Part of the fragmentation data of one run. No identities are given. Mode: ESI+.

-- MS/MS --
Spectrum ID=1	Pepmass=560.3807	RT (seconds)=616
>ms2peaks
(95.0828, 26)
(153.1225, 26)
(242.2923, 17)
(243.2797, 16)
(245.2267, 16)
(263.2449, 31)
(299.1443, 23)
(304.8739, 17)
(314.1943, 21)
(330.8394, 19)
(354.3298, 28)
(373.0991, 25)
(399.0957, 37)
(457.2666, 39)
(479.3240, 20)
(515.2773, 27)
(515.3165, 100)
(533.8981, 21)
(557.0084, 20)
(557.3602, 18)
(557.4033, 27)
(558.5947, 26)

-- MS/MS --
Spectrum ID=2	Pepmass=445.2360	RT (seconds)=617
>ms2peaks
(171.1260, 4)
(341.1913, 6)
(342.1867, 4)
(379.9337, 4)
(399.2272, 6)
(400.2429, 6)
(401.2018, 3)
(437.8156, 3)
(443.2903, 17)
(443.3344, 18)
(445.2374, 100)

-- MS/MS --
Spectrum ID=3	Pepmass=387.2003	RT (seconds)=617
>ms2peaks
(89.0639, 5)
(247.1698, 3)
(248.9935, 4)
(291.3043, 4)
(314.2585, 4)
(319.0005, 7)
(341.1912, 20)
(343.1924, 7)
(385.2840, 17)
(387.1953, 100)

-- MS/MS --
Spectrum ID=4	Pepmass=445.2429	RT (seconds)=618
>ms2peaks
(139.0815, 7)
(140.9730, 4)
(151.0737, 3)
(184.8913, 6)
(190.0061, 4)
(343.1881, 5)
(399.2382, 15)
(400.2352, 3)
(427.2251, 5)
(427.3730, 4)
(443.2491, 4)
(443.2999, 34)
(445.2432, 100)

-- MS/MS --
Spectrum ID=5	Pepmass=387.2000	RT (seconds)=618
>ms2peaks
(87.0423, 5)
(108.0687, 5)
(171.0710, 5)
(225.0007, 7)
(242.1150, 3)
(260.1241, 4)
(279.2667, 4)
(297.6979, 5)
(301.1719, 4)
(311.2948, 4)
(327.1093, 4)
(339.2172, 3)
(341.1931, 18)
(369.3048, 4)
(371.2206, 5)
(384.9946, 3)
(385.1861, 4)
(385.2541, 17)
(385.3741, 3)
(387.2000, 100)

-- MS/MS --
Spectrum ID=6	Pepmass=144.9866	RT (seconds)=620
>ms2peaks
(121.9662, 100)
(131.9620, 11)

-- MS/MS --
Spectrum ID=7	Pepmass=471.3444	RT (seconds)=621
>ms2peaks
(133.0643, 100)
(135.0025, 86)
(192.0376, 96)
(215.0883, 82)
(260.2091, 93)
(281.2510, 71)
(401.0067, 75)
(403.6857, 75)
(439.8873, 61)
(468.3405, 79)
(468.4566, 57)
(468.9807, 100)
(469.3585, 96)
(469.4313, 82)

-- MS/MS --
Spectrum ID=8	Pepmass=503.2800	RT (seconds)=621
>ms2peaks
(117.0902, 5)
(125.0187, 4)
(257.1312, 4)
(297.1696, 3)
(309.2760, 3)
(350.0082, 5)
(369.2167, 3)
(399.2449, 4)
(399.2744, 4)
(406.6775, 3)
(418.9923, 4)
(433.0153, 3)
(437.1944, 3)
(453.2888, 3)
(457.2793, 15)
(458.2735, 6)
(459.2870, 8)
(484.3661, 3)
(493.3553, 4)
(501.2261, 3)
(501.3333, 15)
(503.2827, 100)

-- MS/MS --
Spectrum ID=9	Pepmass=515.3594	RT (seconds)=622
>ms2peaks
(99.0440, 5)
(128.0692, 5)
(193.1604, 6)
(281.1638, 7)
(283.2594, 8)
(346.0648, 4)
(381.2945, 3)
(397.6735, 4)
(427.2701, 6)
(435.3716, 3)
(467.9948, 4)
(491.0048, 4)
(495.8159, 4)
(498.1781, 6)
(508.8238, 5)
(512.3148, 6)
(512.4641, 4)
(513.2680, 10)
(513.4107, 5)
(515.3566, 100)

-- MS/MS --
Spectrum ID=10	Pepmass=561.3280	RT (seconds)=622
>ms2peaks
(125.1350, 5)
(263.2350, 6)
(311.3129, 8)
(515.3167, 7)
(523.8950, 5)
(558.3686, 4)
(559.3307, 11)
(559.3797, 99)
(559.5129, 24)
(561.3271, 100)

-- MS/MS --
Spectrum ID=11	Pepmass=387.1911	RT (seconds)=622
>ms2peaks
(97.1053, 30)
(140.0571, 22)
(143.0106, 30)
(151.1108, 21)
(250.0293, 17)
(325.9400, 27)
(341.1874, 62)
(341.2227, 14)
(342.1942, 22)
(385.2557, 100)

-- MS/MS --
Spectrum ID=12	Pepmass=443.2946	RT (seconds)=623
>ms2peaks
(90.9737, 69)
(114.0359, 46)
(140.9592, 32)
(145.1005, 46)
(201.0858, 36)
(204.1569, 34)
(214.0998, 36)
(231.1392, 32)
(250.9918, 54)
(277.9122, 34)
(341.1944, 42)
(352.6768, 98)
(353.6842, 47)
(380.9361, 54)
(389.7177, 54)
(390.6657, 37)
(391.2044, 41)
(399.2369, 100)
(400.2440, 37)
(419.9731, 49)
(441.1974, 42)
(441.3268, 44)

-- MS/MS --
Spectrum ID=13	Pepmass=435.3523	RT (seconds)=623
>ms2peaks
(98.9844, 100)
(100.9870, 9)
(116.9970, 10)
(267.1716, 6)
(433.2123, 4)

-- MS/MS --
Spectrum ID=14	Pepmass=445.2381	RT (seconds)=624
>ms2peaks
(107.9678, 4)
(140.0452, 3)
(208.0686, 5)
(249.1816, 4)
(251.2480, 3)
(312.8170, 4)
(341.1933, 9)
(353.2229, 5)
(399.1844, 3)
(399.2452, 14)
(400.2599, 7)
(400.4655, 3)
(404.9811, 3)
(425.4367, 5)
(427.0125, 5)
(429.2447, 3)
(443.1950, 3)
(443.2570, 9)
(443.2990, 20)
(443.3364, 19)
(443.4093, 7)
(445.2411, 100)

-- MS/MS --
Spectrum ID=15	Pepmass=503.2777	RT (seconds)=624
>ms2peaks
(118.9693, 4)
(169.0788, 4)
(219.0343, 3)
(243.0446, 4)
(279.1938, 5)
(289.1739, 3)
(301.0546, 4)
(305.2119, 4)
(337.1546, 4)
(338.3339, 4)
(365.2809, 7)
(399.3120, 5)
(438.1969, 6)
(457.2793, 11)
(458.2214, 3)
(477.1490, 3)
(500.3696, 3)
(501.2355, 5)
(501.2925, 5)
(501.3448, 4)
(501.4358, 3)
(503.2834, 100)

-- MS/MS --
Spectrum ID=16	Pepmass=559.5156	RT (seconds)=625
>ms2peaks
(87.0426, 14)
(102.1259, 6)
(107.9620, 7)
(125.0863, 8)
(175.1413, 7)
(215.0835, 5)
(233.0167, 6)
(324.9517, 5)
(417.9646, 4)
(457.2656, 5)
(458.2734, 5)
(470.2928, 6)
(515.3181, 11)
(516.3154, 6)
(527.4823, 5)
(536.5576, 5)
(556.2769, 5)
(556.3745, 5)
(556.5566, 7)
(557.3511, 5)
(557.4160, 7)
(559.5134, 100)

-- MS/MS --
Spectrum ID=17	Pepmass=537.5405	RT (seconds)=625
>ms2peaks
(101.0701, 5)
(103.0394, 5)
(157.0984, 5)
(208.1195, 5)
(219.1776, 6)
(233.2237, 5)
(254.2511, 5)
(254.9301, 5)
(274.8228, 5)
(281.2941, 13)
(282.2789, 100)
(283.2547, 5)
(283.2827, 27)
(299.3018, 9)
(318.7934, 5)
(368.9862, 5)
(372.0969, 7)
(417.5131, 5)
(457.2426, 5)
(489.8062, 7)
(494.9999, 6)
(537.5353, 34)

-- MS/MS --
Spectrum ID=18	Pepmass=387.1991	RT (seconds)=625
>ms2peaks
(97.0639, 5)
(219.9773, 8)
(319.0098, 5)
(329.7440, 6)
(339.3521, 10)
(341.1966, 8)
(343.1574, 8)
(385.2024, 7)
(385.2542, 52)
(387.1981, 100)

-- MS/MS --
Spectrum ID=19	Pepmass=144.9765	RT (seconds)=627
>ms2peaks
(121.9659, 100)
(131.9621, 11)

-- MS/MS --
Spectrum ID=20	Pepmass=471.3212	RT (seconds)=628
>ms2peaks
(115.0748, 53)
(175.1320, 47)
(232.8917, 98)
(257.1372, 47)
(277.2276, 71)
(400.9946, 71)
(410.1873, 58)
(424.0051, 36)
(427.2658, 100)
(427.9027, 36)
(467.5481, 49)
(468.2587, 44)
(468.4027, 53)
(469.2767, 69)
(469.4150, 64)
(469.4389, 76)

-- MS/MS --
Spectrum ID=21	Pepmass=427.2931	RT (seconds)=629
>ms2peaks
(85.0292, 55)
(169.0184, 66)
(186.9716, 53)
(211.0948, 58)
(215.0860, 50)
(263.0815, 47)
(288.8284, 42)
(365.9831, 45)
(374.2765, 42)
(380.8306, 42)
(381.0692, 50)
(386.1886, 53)
(387.2349, 100)
(388.2411, 63)
(423.1098, 42)
(425.2734, 66)

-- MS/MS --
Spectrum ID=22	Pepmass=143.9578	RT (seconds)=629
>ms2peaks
(121.9665, 100)
(131.9620, 26)

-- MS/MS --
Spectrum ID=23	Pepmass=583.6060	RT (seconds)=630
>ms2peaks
(87.0424, 8)
(99.0429, 9)
(115.0558, 8)
(199.0753, 8)
(199.0974, 10)
(217.1335, 11)
(239.1509, 12)
(241.9453, 9)
(253.2507, 11)
(282.2780, 86)
(283.2848, 12)
(284.1838, 8)
(299.3058, 24)
(300.3052, 11)
(307.3167, 8)
(375.2167, 11)
(537.5327, 100)
(538.5345, 78)
(539.5434, 13)
(580.5835, 9)
(581.2866, 19)
(581.3224, 27)

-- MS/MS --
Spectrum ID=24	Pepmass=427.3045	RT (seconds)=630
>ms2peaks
(125.1351, 5)
(130.1563, 6)
(165.1017, 9)
(207.2135, 7)
(211.2407, 9)
(215.1167, 6)
(251.0469, 4)
(261.1336, 9)
(345.2344, 7)
(386.9694, 5)
(427.3017, 100)

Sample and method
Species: Homo sapiens
Acquired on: maXis
Study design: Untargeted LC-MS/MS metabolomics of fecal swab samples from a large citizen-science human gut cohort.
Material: feces
Extract: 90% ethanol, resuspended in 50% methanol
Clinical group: healthy
Dataset: AmericanGut3K dataset
Repository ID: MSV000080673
